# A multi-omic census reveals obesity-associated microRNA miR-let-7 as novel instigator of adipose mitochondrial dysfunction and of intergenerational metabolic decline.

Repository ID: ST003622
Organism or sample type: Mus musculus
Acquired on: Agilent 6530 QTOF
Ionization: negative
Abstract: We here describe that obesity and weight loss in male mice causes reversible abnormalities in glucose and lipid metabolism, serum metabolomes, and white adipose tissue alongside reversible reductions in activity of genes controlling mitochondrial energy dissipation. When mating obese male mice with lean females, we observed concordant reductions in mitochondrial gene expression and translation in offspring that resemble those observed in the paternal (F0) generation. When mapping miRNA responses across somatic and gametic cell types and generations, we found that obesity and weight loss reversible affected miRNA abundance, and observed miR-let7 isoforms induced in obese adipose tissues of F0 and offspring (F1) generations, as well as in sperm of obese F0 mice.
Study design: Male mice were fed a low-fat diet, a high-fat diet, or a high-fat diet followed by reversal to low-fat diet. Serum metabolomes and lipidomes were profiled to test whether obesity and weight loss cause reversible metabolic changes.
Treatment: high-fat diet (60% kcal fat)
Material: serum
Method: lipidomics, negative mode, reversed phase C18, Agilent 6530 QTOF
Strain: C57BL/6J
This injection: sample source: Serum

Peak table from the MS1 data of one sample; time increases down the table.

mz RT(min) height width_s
155.005 0.11 1.7e3 3
180.974 0.15 1.1e3 13
464.016 0.19 1.3e3 9
500.175 0.20 1.2e3 13
217.122 0.21 2.1e3 5
441.251 0.22 1.2e3 8
101.006 0.23 1.5e3 3
335.039 0.24 1.2e3 5
422.137 0.25 1.8e3 4
202.031 0.25 1.3e3 3
415.310 0.26 1.5e3 6
709.021 0.26 1.3e3 10
283.035 0.26 1.2e3 6
197.052 0.26 1.2e3 4
1064.812 0.31 1.5e3 3
1340.985 0.57 2.7e3 28
1200.779 0.57 1.9e3 4
1037.982 0.57 1.1e3 5
928.833 0.58 3.4e3 4
1064.807 0.58 2.4e3 9
1040.039 0.68 1.1e3 9
499.173 0.77 3.4e3 6
421.158 0.77 2.8e3 14
456.998 0.77 1.9e3 6
301.006 0.77 1.4e3 4
376.103 0.77 1.2e3 5
871.518 0.77 2.4e3 3
607.360 0.77 2.3e3 2
501.299 0.78 2.5e3 3
675.431 0.78 2.4e3 2
353.214 0.78 2.2e3 3
101.003 0.78 2.1e3 5
563.333 0.78 2.0e3 3
453.284 0.78 1.8e3 4
193.123 0.78 1.7e3 2
403.215 0.78 1.7e3 4
939.586 0.78 1.6e3 3
447.229 0.78 1.4e3 4
311.173 0.78 1.3e3 4
415.306 0.78 1.3e3 6
256.235 0.78 1.2e3 2
497.307 0.78 1.1e3 4
538.999 0.79 1.9e3 6
620.304 0.79 1.9e3 4
257.177 0.79 1.7e3 3
132.868 0.79 1.4e3 6
401.134 0.79 1.3e3 6
227.202 0.79 1.3e3 5
698.322 0.79 1.3e3 4
219.006 0.79 1.2e3 5
341.120 0.79 1.1e3 3
481.184 0.79 1.1e3 4
543.355 0.80 2.8e3 4
224.025 0.80 2.3e3 6
181.071 0.80 1.8e3 5
305.218 0.80 1.6e3 7
777.465 0.80 1.5e3 5
300.013 0.80 1.4e3 5
249.151 0.80 1.4e3 4
686.324 0.80 1.4e3 3
621.000 0.80 1.3e3 5
138.021 0.80 1.2e3 5
295.227 0.81 3.1e3 5
374.993 0.81 3.0e3 6
197.051 0.81 1.8e3 6
389.291 0.81 1.8e3 7
151.000 0.81 1.4e3 5
223.141 0.81 1.3e3 2
507.269 0.81 1.3e3 4
255.013 0.81 1.3e3 5
407.194 0.81 1.2e3 5
386.237 0.81 1.2e3 3
753.415 0.81 1.2e3 3
217.122 0.81 2.5e3 5
197.964 0.81 2.3e3 6
276.992 0.81 2.2e3 4
218.935 0.81 2.2e3 5
183.139 0.81 1.5e3 3
209.006 0.81 1.3e3 5
621.308 0.81 1.2e3 3
500.175 0.81 1.1e3 4
377.226 0.81 1.1e3 3
526.315 0.82 3.4e3 5
469.033 0.82 2.2e3 5
326.183 0.82 2.1e3 4
279.234 0.82 1.8e3 5
134.866 0.82 1.7e3 5
306.027 0.82 1.6e3 6
405.200 0.82 1.5e3 3
433.215 0.82 1.2e3 4
499.321 0.82 1.2e3 4
359.188 0.82 1.2e3 4
358.999 0.82 1.2e3 5
253.033 0.83 1.5e3 5
627.013 0.83 1.3e3 5
256.238 0.83 1.2e3 2
1162.182 0.85 3.0e3 4
1246.184 0.85 2.0e3 3
1051.949 0.86 2.2e3 4
1214.183 0.86 2.0e3 5
